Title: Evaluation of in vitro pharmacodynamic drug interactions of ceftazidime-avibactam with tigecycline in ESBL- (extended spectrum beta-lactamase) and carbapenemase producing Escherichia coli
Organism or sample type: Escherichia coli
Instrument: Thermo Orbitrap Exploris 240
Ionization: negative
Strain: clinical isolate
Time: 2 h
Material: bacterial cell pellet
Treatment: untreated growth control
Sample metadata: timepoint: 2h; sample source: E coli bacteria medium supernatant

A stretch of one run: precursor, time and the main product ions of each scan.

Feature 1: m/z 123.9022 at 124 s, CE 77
<41.0145, 13>, <82.0413, 9>, <123.9022, 100>

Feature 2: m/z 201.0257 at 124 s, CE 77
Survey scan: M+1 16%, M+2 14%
<45.1287, 10>, <59.0139, 100>, <74.5082, 8>, <95.1322, 9>, <96.2260, 9>, <120.4411, 9>

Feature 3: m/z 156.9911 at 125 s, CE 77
<59.0138, 100>, <74.9751, 12>, <112.9229, 18>

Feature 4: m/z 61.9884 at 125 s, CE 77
<45.9935, 6>, <61.9885, 100>

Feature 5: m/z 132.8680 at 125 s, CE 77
<47.3446, 1>, <79.5502, 1>, <132.8681, 100>

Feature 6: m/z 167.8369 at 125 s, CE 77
<62.8499, 3>, <92.8751, 3>, <132.8682, 100>, <167.8378, 17>

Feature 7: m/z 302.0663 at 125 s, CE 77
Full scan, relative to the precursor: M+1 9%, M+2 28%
<76.4489, 79>, <99.1853, 83>, <126.2926, 85>, <137.9348, 100>

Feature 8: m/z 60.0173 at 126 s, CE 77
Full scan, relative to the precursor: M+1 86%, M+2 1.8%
<60.0173, 100>

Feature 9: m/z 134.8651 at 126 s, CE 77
<63.0849, 1>, <99.9259, 4>, <117.8883, 1>, <134.8656, 100>

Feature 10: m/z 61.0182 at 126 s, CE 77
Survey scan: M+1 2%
<61.0182, 100>

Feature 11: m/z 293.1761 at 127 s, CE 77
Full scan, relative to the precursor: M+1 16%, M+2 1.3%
<71.0141, 4>, <96.9604, 3>, <192.1152, 8>, <220.1470, 53>, <221.1550, 100>, <236.1055, 55>, <293.1790, 3>

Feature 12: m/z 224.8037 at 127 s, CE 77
<126.9052, 49>, <186.7852, 5>, <224.8038, 100>
